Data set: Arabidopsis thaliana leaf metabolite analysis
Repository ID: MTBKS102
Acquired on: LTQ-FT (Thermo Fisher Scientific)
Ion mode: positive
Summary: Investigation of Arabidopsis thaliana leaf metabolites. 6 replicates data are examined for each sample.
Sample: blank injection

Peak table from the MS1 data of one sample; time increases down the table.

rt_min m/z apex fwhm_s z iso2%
21.51 1102.645 8.0e3 7 - -
21.51 376.031 6.0e3 15 - -
21.59 1104.703 9.5e3 12 - -
21.59 307.996 5.5e3 35 - -
21.61 540.612 8.9e3 4 - -
21.64 249.206 1.8e4 7 - -
21.68 311.995 1.9e4 8 - -
21.68 609.290 1.7e4 7 - -
21.68 1119.666 8.1e3 6 - -
21.70 821.406 7.7e3 12 - -
21.70 1125.629 7.6e3 24 - -
21.71 309.004 1.0e4 35 - -
21.78 378.039 9.6e3 5 - -
21.79 310.000 1.2e4 9 - -
21.79 311.001 9.3e3 23 - -
21.82 249.206 1.7e4 9 - -
21.84 1127.688 5.5e3 7 - -
21.87 249.206 1.3e4 7 - -
21.91 236.185 5.1e3 17 - -
21.95 1102.647 7.7e3 20 - -
21.98 310.000 6.7e3 7 - -
22.01 821.406 8.0e3 6 - -
22.02 1104.705 1.2e4 24 - -
22.07 249.206 1.6e4 10 - -
22.10 810.888 6.2e3 16 - -
22.13 378.039 9.8e3 9 - -
22.13 1148.759 6.9e3 4 - -
22.15 271.188 1.2e4 28 - -
22.18 609.263 6.4e3 16 - -
22.19 540.612 9.8e3 17 - -
22.22 236.184 1.7e4 6 - -
22.28 1121.730 5.7e3 9 - -
22.32 311.001 7.8e3 22 - -
22.32 307.996 3.6e3 11 - -
22.38 1102.646 5.9e3 17 - -
22.39 821.405 6.0e3 11 - -
22.41 1125.630 6.1e3 12 - -
22.42 235.177 1.4e4 21 - -
22.44 611.287 1.1e4 22 - -
22.45 309.993 4.0e3 7 - -
22.47 311.001 8.4e3 6 - -
22.47 307.995 4.7e3 6 - -
22.50 376.041 1.2e4 9 - -
22.53 1118.669 5.9e3 7 - -
22.55 249.206 1.7e4 26 - -
22.56 540.612 9.1e3 12 - -
22.59 309.004 9.4e3 6 - -
22.59 810.889 5.5e3 12 - -
22.61 376.031 4.9e3 12 - -
22.61 1119.673 4.7e3 8 - -
22.73 1102.646 5.5e3 10 - -
22.78 271.188 1.1e4 29 - -
22.78 376.041 9.5e3 6 - -
22.78 1125.629 7.9e3 8 - -
22.79 1118.667 9.0e3 11 - -
22.79 311.001 7.7e3 9 - -
22.79 378.028 5.4e3 13 - -
22.84 236.184 1.9e4 7 - -
22.86 953.440 1.2e4 10 - -
22.87 1124.626 1.7e4 221 - -
22.93 249.206 1.9e4 22 - -
22.95 821.405 7.8e3 8 - -
22.96 609.263 8.8e3 56 - -
23.02 810.888 6.0e3 18 - -
23.07 249.206 1.4e4 15 - -
23.09 540.612 1.5e4 20 - -
23.09 1125.631 8.9e3 8 - -
23.13 309.004 1.2e4 16 - -
23.13 378.028 5.2e3 10 - -
23.13 376.031 4.8e3 16 - -
23.19 249.206 1.6e4 14 - -
23.21 311.001 1.0e4 19 - -
23.23 607.265 1.0e4 17 - -
23.30 376.031 6.0e3 7 - -
23.32 376.042 1.2e4 45 - -
23.32 1104.705 1.0e4 30 - -
23.52 810.387 1.2e4 6 - -
23.52 1125.630 7.2e3 28 - -
23.52 376.031 6.1e3 6 - -
23.53 271.188 1.1e4 16 - -
23.60 249.206 1.7e4 13 - -
23.63 540.947 1.3e4 7 - -
23.64 249.206 1.5e4 10 - -
23.67 810.889 6.5e3 9 - -
23.72 818.412 8.3e3 8 - -
23.73 378.039 1.5e4 32 - -
23.76 235.177 1.1e4 17 - -
23.78 821.406 6.7e3 7 - -
23.80 376.031 5.9e3 16 - -
23.81 611.287 9.5e3 28 - -
23.83 1139.652 9.8e3 8 - -
23.83 309.004 8.9e3 14 - -
23.86 607.265 8.5e3 24 - -
23.89 249.206 1.5e4 6 - -
23.90 1124.626 1.8e4 138 - -
23.90 1147.757 1.5e4 17 - -
23.90 1104.710 1.5e4 8 - -
23.92 1102.646 1.2e4 12 - -
23.92 236.185 4.5e3 10 - -
23.97 311.001 1.3e4 21 - -
